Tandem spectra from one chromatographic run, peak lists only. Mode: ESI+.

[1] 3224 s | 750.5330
mass|Abund
93.069|34
119.086|51
129.055|35
145.101|34
184.073|999
185.077|271
186.077|266
187.081|45
293.304|44
359.257|82
360.260|152
361.264|116
391.281|58
392.282|34

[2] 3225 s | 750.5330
mass|Abund
183.997|75
185.034|32
186.025|30
293.335|21
359.262|132
360.285|226
361.288|193
388.260|37
389.296|54
390.333|630
391.312|999
392.303|551
609.605|160
732.622|279

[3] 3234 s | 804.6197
mass|Abund
184.013|47
604.787|16
605.681|999
606.495|10
619.753|19
621.633|52
649.649|282
744.700|56
745.616|310
746.685|600
761.516|16

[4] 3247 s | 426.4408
mass|Abund
189.058|127
204.167|119
259.217|582
275.340|120
296.038|153
301.347|159
338.216|174
341.402|132
348.401|153
390.388|303
391.442|219
397.399|185
409.486|999
417.975|291

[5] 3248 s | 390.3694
mass|Abund
149.028|130
166.146|125
194.250|52
204.147|90
233.830|154
290.145|80
292.342|999
293.306|144
302.370|51
306.263|127
346.272|78
348.355|144
372.341|758
373.377|229

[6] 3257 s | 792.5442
mass|Abund
184.026|250
184.996|32
551.446|16
605.658|20
606.690|42
607.665|135
651.627|999

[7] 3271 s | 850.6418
mass|Abund
566.398|25
639.812|22
651.654|999
652.567|25
665.729|44
667.842|27
709.620|59
729.651|39
749.580|113
752.675|58
763.725|26
768.673|466
791.495|77
792.747|81

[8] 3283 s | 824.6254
mass|Abund
184.062|342
185.130|125
262.083|56
464.511|174
625.706|344
639.684|994
641.514|179
723.525|140
726.649|71
742.701|209
765.589|220
766.775|999
807.056|73
807.844|110

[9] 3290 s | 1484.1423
mass|Abund
692.626|18
716.625|53
717.709|95
718.621|999
732.663|101
766.602|788
767.625|87
768.646|36
780.659|140
781.638|13
792.641|19
901.803|39
949.715|87
1425.168|50

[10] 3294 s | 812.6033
mass|Abund
183.996|999
184.960|214
185.974|31
207.987|65
522.434|11
523.530|11
605.724|51
627.567|101
689.502|12
714.700|43
725.531|65
752.555|14
753.549|94

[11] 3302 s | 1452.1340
mass|Abund
716.648|42
717.803|82
718.630|999
719.524|17
732.642|114
734.608|709
735.630|49
748.617|132
803.797|12
858.592|12
901.736|35
917.684|91
1392.484|11
1393.136|45

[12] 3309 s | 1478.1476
mass|Abund
716.668|40
717.889|80
718.697|999
732.701|104
734.705|161
735.676|39
743.774|50
744.690|242
760.686|760
761.698|57
774.727|139
901.764|38
943.718|94
1419.290|73

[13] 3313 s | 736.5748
mass|Abund
184.010|999
184.999|281
185.990|100
378.371|11
497.519|16

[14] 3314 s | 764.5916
mass|Abund
125.000|45
127.004|17
184.073|999
185.077|418
186.078|402
187.081|90
188.082|10

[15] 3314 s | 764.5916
mass|Abund
184.020|999
185.011|491
186.000|395
187.016|83
188.070|11
705.580|71

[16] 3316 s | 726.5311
mass|Abund
266.322|26
267.317|16
269.294|13
361.317|200
362.314|342
363.324|182
364.303|934
365.288|999
366.303|413
601.596|58
602.653|13
667.520|35
707.598|278
708.692|353

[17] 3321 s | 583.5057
mass|Abund
201.137|48
203.150|119
261.278|55
267.242|64
269.236|220
271.269|63
279.318|999
285.265|161
287.342|72
425.496|57
491.546|179
509.620|90
547.609|63
565.619|365

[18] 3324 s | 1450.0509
mass|Abund
361.359|142
362.226|86
364.213|276
365.248|212
584.546|113
706.691|55
707.572|59
724.518|872
725.540|999
726.616|305
760.737|143
946.809|54
947.845|96
948.854|101

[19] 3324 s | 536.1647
mass|Abund
147.066|161
149.045|520
167.055|55
221.084|146
223.064|105
225.043|49
239.095|39
281.051|999
299.062|655
326.966|167
341.018|157
344.976|217
359.028|102
415.037|366

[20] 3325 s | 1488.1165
mass|Abund
718.716|255
719.547|302
720.757|158
723.557|410
728.527|533
742.715|159
744.748|999
758.784|409
770.827|212
782.702|745
884.776|167
903.593|155
1204.947|155
1429.428|151

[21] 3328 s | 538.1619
mass|Abund
147.065|249
149.045|823
151.041|232
281.051|876
282.051|454
283.048|999
299.061|600
300.061|271
301.059|685
328.963|187
343.015|200
346.973|267
361.026|161
417.034|732

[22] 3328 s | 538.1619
mass|Abund
281.086|87
282.088|46
283.066|135
299.075|27
300.089|12
301.081|31
504.219|31
505.194|458
520.350|71
521.224|999
522.169|10

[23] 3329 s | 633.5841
mass|Abund
149.066|59
151.193|31
163.101|53
249.293|45
251.197|26
265.298|29
267.262|223
275.263|170
293.321|999
331.389|46
349.300|408
559.686|209
577.673|53
615.768|38

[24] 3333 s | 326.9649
mass|Abund
111.085|102
165.148|46
183.216|80
205.131|110
215.056|78
239.050|108
243.273|135
251.040|999
285.229|58

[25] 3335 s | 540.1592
mass|Abund
149.045|625
151.041|390
281.051|302
282.051|319
283.048|999
284.048|366
285.045|405
300.062|210
301.059|717
302.059|256
303.056|333
417.035|264
418.035|223
419.032|736

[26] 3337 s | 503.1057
mass|Abund
147.066|333
149.045|999
167.055|115
221.084|263
239.095|78
281.051|970
299.061|612
324.986|20
326.966|297
341.018|234
344.976|387
359.028|162
399.006|20
415.036|526

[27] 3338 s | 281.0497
mass|Abund
109.077|33
123.134|38
171.079|52
177.101|43
179.201|116
183.044|30
185.152|57
245.270|532
262.177|30
263.213|832
264.232|905
265.027|56
267.136|74
281.049|999

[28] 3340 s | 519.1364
mass|Abund
147.066|147
149.045|649
167.056|67
221.084|136
225.041|75
279.765|42
281.051|999
299.061|605
326.965|252
341.017|127
344.976|245
359.029|83
415.035|160
439.088|47

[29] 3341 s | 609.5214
mass|Abund
203.146|49
213.192|56
269.214|95
277.264|68
279.223|999
285.247|69
287.223|69
305.248|270
311.345|78
313.242|51
355.164|87
517.570|61
535.461|69
591.616|352

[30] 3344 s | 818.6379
mass|Abund
183.979|999
504.497|20
506.560|21
552.403|43
631.752|30
632.616|34
633.758|166
677.661|109
695.579|28
720.535|30
758.522|22
759.694|289
760.684|685
800.884|23

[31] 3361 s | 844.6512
mass|Abund
184.034|99
624.386|13
645.687|28
657.780|18
659.744|197
660.524|17
682.737|24
703.652|61
710.724|26
784.878|91
785.577|550
786.656|999
787.424|32
826.796|66

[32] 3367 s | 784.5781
mass|Abund
184.019|155
578.620|13
599.629|34
600.636|172
601.716|67
723.680|94
724.643|999
725.597|375

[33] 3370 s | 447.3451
mass|Abund
83.087|19
85.042|217
99.029|202
141.030|798
148.954|69
167.078|11
287.325|21
289.112|999
293.343|10
307.194|329
430.417|23
431.136|41

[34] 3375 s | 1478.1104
mass|Abund
692.711|321
717.413|77
718.767|999
732.676|99
733.648|52
744.789|48
746.812|46
760.694|573
774.782|84
786.782|215
800.793|49
943.798|117
969.765|42
1419.366|116

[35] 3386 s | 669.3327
mass|Abund
151.069|11
165.107|12
181.172|16
195.209|13
277.260|130
294.011|15
295.253|999
312.363|13
340.000|366
649.389|10
650.534|40
651.705|200
652.343|810
652.956|22

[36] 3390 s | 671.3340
mass|Abund
151.118|22
195.205|36
252.290|23
277.285|59
278.260|44
295.253|520
296.299|200
297.321|301
340.080|105
341.014|114
342.075|199
651.927|48
653.658|337
654.446|999

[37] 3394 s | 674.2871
mass|Abund
291.350|33
311.203|213
312.052|26
335.233|24
336.418|75
362.319|36
364.394|999
614.693|37
617.679|26
632.845|29
640.013|51
655.854|208
656.724|424
657.738|120

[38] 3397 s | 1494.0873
mass|Abund
604.708|107
732.675|199
733.715|307
734.663|751
735.699|678
748.649|195
749.751|80
760.643|999
761.726|858
762.815|200
774.721|248
775.656|101
1435.005|88
1436.402|139

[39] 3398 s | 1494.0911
mass|Abund
732.707|457
733.682|562
734.727|694
747.673|67
748.777|119
760.683|999
761.774|399
762.714|122
774.751|192
775.794|119
787.874|77
943.663|116
944.810|60
1435.302|94

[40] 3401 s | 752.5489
mass|Abund
359.278|175
360.282|289
364.306|527
365.295|586
366.289|265
388.345|247
389.317|175
390.331|581
392.338|768
393.319|999
394.321|520
611.605|656
733.649|165
734.624|554

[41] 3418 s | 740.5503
mass|Abund
361.336|47
362.347|73
363.337|51
378.347|213
379.338|284
380.337|140
535.615|18
557.685|14
599.649|39
681.578|999
682.265|27
721.811|25
722.686|74

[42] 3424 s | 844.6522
mass|Abund
184.008|110
462.474|69
463.477|28
645.908|36
659.719|999
661.620|26
682.812|21
703.661|288
757.687|21
784.669|65
785.658|264
786.743|398
801.672|48
826.871|51

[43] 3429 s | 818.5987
mass|Abund
184.043|999
508.460|30
550.446|174
633.724|165
635.688|26
676.691|29
677.665|58
757.794|13
758.720|132
759.675|596
760.696|17
774.681|41
775.667|35

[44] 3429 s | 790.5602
mass|Abund
120.966|84
125.000|29
146.982|29
164.008|132
184.073|999
185.077|255
186.077|195
187.081|29
341.305|34
607.502|19
627.533|89
649.516|354
731.495|36
747.492|50

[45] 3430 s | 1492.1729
mass|Abund
718.655|810
719.619|13
732.720|118
744.750|53
745.677|21
746.688|30
747.739|13
748.678|32
760.660|14
774.659|999
788.659|148
901.774|45
957.760|78
1433.096|50

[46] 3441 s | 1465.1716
mass|Abund
718.642|64
719.759|90
720.642|999
721.653|332
734.709|99
735.640|42
744.627|619
745.654|326
746.711|80
758.633|123
759.689|50
927.690|86
1405.274|41
1406.218|42

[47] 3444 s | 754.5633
mass|Abund
266.298|43
364.309|816
365.312|999
366.311|447
389.376|273
390.363|525
391.361|376
392.377|27
416.431|14
613.679|124
695.606|116
711.604|100
735.698|142
736.683|367

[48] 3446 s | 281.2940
mass|Abund
95.100|73
97.132|57
121.092|29
127.999|33
137.059|51
165.124|50
170.155|45
181.216|39
184.231|29
226.259|32
246.255|57
247.252|633
263.330|42
265.300|999

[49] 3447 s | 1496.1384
mass|Abund
115.889|52
124.999|59
184.073|999
185.077|109
214.749|65
285.003|56
383.149|59
452.143|63
479.699|53
803.008|65
832.224|53
873.518|57
965.256|69
1021.812|50

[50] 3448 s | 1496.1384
mass|Abund
720.671|379
721.653|999
722.694|662
723.813|166
735.845|129
774.730|230
775.687|459
776.693|406
777.853|141
789.712|241
958.612|135
959.767|119
1124.795|123
1136.766|138

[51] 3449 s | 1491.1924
mass|Abund
720.662|86
744.677|626
745.695|523
746.688|999
747.688|335
758.712|93
759.733|73
760.720|101
770.676|62
927.729|66
928.775|57
929.786|54
1431.202|47
1432.257|53

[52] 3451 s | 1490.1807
mass|Abund
504.438|19
720.762|79
744.724|999
745.757|653
746.729|985
758.740|158
759.765|86
760.761|119
770.748|73
927.757|93
928.766|46
929.788|49
1430.260|22
1431.347|59

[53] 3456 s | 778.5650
mass|Abund
183.994|25
294.301|19
385.291|214
386.306|334
387.301|180
389.330|250
390.307|599
391.343|17
392.335|824
393.309|999
394.296|446
637.710|30
759.638|143
760.630|336

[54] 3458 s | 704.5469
mass|Abund
184.039|43
314.375|22
339.334|169
340.341|265
341.345|179
364.326|671
365.309|999
366.313|511
390.338|67
391.328|92
392.336|61
563.626|28
685.707|144
686.678|343

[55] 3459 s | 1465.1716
mass|Abund
720.713|999
721.746|467
734.768|139
735.773|83
745.745|65
746.737|979
747.740|485
760.766|153
761.721|70
903.818|54
904.777|44
929.775|80
930.903|43
1408.396|65

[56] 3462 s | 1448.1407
mass|Abund
391.373|13
591.598|16
603.727|46
604.628|52
605.715|27
631.809|28
702.718|40
703.728|30
718.864|25
744.704|107
745.759|249
746.732|999
770.815|13
968.961|51

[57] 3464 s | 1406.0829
mass|Abund
339.291|77
340.307|77
364.308|339
365.271|215
561.646|118
562.675|72
563.611|46
686.547|49
702.703|786
703.612|999
704.588|339
924.926|147
925.887|218
926.996|213

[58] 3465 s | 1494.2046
mass|Abund
745.839|30
746.731|881
747.683|999
748.650|254
749.681|17
760.677|123
761.694|146
762.673|39
832.810|14
929.668|61
930.700|99
931.727|28
1434.208|36
1435.146|35

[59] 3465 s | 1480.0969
mass|Abund
719.956|142
720.743|791
732.587|161
733.807|213
734.728|489
746.630|999
747.661|463
748.749|231
760.641|714
761.830|119
774.802|252
917.867|53
943.660|110
1421.051|145

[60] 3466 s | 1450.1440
mass|Abund
604.712|60
703.865|88
704.650|57
705.523|61
718.698|130
724.687|38
732.710|98
744.662|95
746.131|155
746.779|558
747.759|999
748.729|923
812.636|71
929.885|76

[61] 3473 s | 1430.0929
mass|Abund
339.256|204
364.231|255
390.265|442
462.382|43
561.526|115
587.570|165
684.745|45
702.521|679
710.611|69
725.662|39
726.624|55
727.928|181
728.629|999
950.918|408

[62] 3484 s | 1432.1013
mass|Abund
339.341|325
364.302|238
390.281|680
391.296|277
563.649|430
587.704|183
702.760|367
703.643|603
704.634|513
728.638|873
729.623|999
730.694|458
951.982|331
952.993|370

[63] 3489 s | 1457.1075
mass|Abund
390.366|427
392.376|323
563.582|535
564.689|176
703.872|166
704.702|359
705.643|183
728.567|999
729.626|419
752.585|550
753.608|372
754.672|184
976.918|284
977.995|183

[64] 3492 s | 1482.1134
mass|Abund
720.681|575
721.763|516
734.732|590
735.748|999
736.660|311
746.716|640
747.720|982
748.717|614
749.756|228
761.673|373
762.803|829
918.963|210
944.733|273
1423.238|205

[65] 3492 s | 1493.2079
mass|Abund
720.731|32
721.790|13
746.724|999
747.743|446
748.734|18
760.775|147
761.760|73
772.751|34
773.789|16
831.849|11
929.851|69
930.823|34
1433.269|24
1434.384|38

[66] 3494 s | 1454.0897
mass|Abund
339.339|48
361.330|107
364.294|106
392.328|338
484.383|22
561.635|63
611.732|89
684.613|17
702.611|338
734.708|46
750.721|18
752.630|999
952.982|133
974.894|157

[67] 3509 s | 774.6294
mass|Abund
184.012|999
184.981|188
185.983|36
414.337|47
463.197|11
481.292|16
509.407|12
633.611|94
651.629|53
731.559|537

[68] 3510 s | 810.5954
mass|Abund
146.982|764
184.073|529
467.253|34
469.270|10
526.327|13
605.550|386
606.554|47
627.532|999
628.536|120
751.524|728
752.529|97
810.597|490

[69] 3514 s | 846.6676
mass|Abund
184.010|221
283.337|23
552.485|24
641.741|20
660.047|25
661.698|367
663.754|35
705.731|66
723.696|30
786.882|147
787.732|727
788.779|999
815.794|13
828.818|17

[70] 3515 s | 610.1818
mass|Abund
147.065|43
149.045|137
221.084|313
239.095|89
266.999|112
281.051|200
285.009|208
299.062|134
326.966|27
344.977|36
355.070|999
400.984|144
415.037|106
418.995|42

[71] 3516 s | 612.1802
mass|Abund
149.045|238
221.084|404
223.080|138
239.095|137
266.999|127
281.051|223
283.048|135
285.009|226
287.006|155
299.061|144
355.070|737
356.070|527
357.067|999
402.982|180

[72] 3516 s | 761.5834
mass|Abund
183.988|999
184.968|86
294.306|230
295.291|55
296.330|20
496.419|12
636.617|21
637.630|13

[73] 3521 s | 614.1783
mass|Abund
149.045|175
221.084|227
222.084|129
223.081|267
268.995|115
283.048|183
287.006|224
301.058|123
355.069|156
356.070|324
357.067|999
358.067|509
359.065|566
404.980|131

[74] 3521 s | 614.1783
mass|Abund
221.110|34
223.053|38
269.127|43
280.987|30
283.094|44
355.083|203
356.069|267
357.064|999
358.067|477
359.065|706
373.125|37
375.110|36
581.158|85
597.210|43

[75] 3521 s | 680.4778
mass|Abund
367.313|62
409.258|33
504.539|64
539.617|64
561.687|66
583.909|34
622.524|56
623.688|33
624.680|91
637.491|73
651.773|31
661.847|128
662.631|206
663.624|999

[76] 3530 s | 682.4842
mass|Abund
237.102|70
279.198|59
401.355|45
417.266|51
539.775|98
552.551|81
558.823|86
584.759|204
626.108|151
636.000|69
638.469|189
647.086|166
664.723|530
665.554|999

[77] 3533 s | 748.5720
mass|Abund
184.040|256
184.999|55
186.016|19
605.659|76
606.677|142
607.661|999

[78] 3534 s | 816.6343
mass|Abund
184.010|999
185.019|274
186.017|125
504.448|10
551.551|23
552.600|10
718.649|10
757.535|53

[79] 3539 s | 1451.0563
mass|Abund
364.301|98
563.691|249
605.739|442
606.670|999
607.648|335
608.747|268
703.764|231
704.820|250
746.640|410
747.595|383
748.717|326
786.399|107
810.792|98
1391.072|98

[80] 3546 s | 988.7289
mass|Abund
325.152|308
352.248|608
366.116|247
399.147|257
646.699|999
791.008|390
825.756|246
837.032|493
928.975|384
931.080|249
934.665|234
970.260|227
970.910|724
980.366|364

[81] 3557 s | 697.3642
mass|Abund
165.203|13
209.107|17
305.333|195
323.318|999
340.029|263
676.995|11
678.537|33
679.248|31
680.317|729

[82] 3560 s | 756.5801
mass|Abund
146.982|114
184.073|174
295.318|49
363.289|603
364.292|999
365.295|606
391.320|48
392.293|115
393.295|165
394.298|92
551.545|92
615.572|45
697.515|317
756.588|100

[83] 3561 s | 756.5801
mass|Abund
295.310|19
363.306|195
364.295|372
365.301|246
366.272|36
391.320|39
392.357|730
393.314|999
394.295|495
615.626|176
696.598|20
697.578|242
737.671|89
738.641|257

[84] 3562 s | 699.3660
mass|Abund
153.188|43
276.132|19
304.692|17
323.367|739
324.386|385
340.158|160
341.145|105
342.046|191
680.178|25
681.206|139
682.394|999

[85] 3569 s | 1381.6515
mass|Abund
423.493|273
570.326|270
691.685|193
780.819|310
788.826|397
797.723|224
810.911|181
814.866|327
815.784|999
844.814|540
1013.948|317
1278.193|257
1322.133|185
1323.732|282

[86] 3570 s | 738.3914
mass|Abund
266.303|28
294.329|169
295.324|152
361.310|28
378.313|92
400.330|58
414.361|28
575.660|44
597.630|47
613.659|34
615.728|26
679.693|31
694.694|26
695.634|999

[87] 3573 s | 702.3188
mass|Abund
95.085|27
97.101|27
109.101|16
121.101|28
135.117|22
149.132|14
247.243|20
265.251|24
266.284|78
311.258|38
313.274|34
339.289|999
364.261|144
702.320|148

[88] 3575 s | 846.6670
mass|Abund
184.018|239
659.856|52
660.789|96
661.726|999
704.843|46
705.789|783
723.787|40
745.635|41
786.701|117
787.711|665
788.720|569
802.770|49
803.689|424
828.923|72

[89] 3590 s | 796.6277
mass|Abund
184.051|344
528.483|13
613.665|10
615.759|27
616.834|12
633.800|11
655.693|999
735.720|10
736.690|134
737.666|87
752.726|14

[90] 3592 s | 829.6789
mass|Abund
183.978|999
309.275|30
628.791|17
629.679|32
630.615|106
644.699|31
667.790|52
688.729|15
731.494|14
752.607|18
769.719|21
770.693|41
786.674|61
811.714|362

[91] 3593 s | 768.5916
mass|Abund
95.085|49
120.966|112
146.982|383
164.008|163
184.073|999
341.305|67
379.320|66
563.540|257
585.522|128
605.550|175
627.531|197
670.475|64
709.513|396
768.589|46

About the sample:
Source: Homo sapiens
Instrument: LTQ Orbitrap Velos
Material: Calu-3 2B4 cells
Time: 12 hours
Method: lipidomics, positive mode
Treatment: MERS-CoV delta4b mutant infection
Project: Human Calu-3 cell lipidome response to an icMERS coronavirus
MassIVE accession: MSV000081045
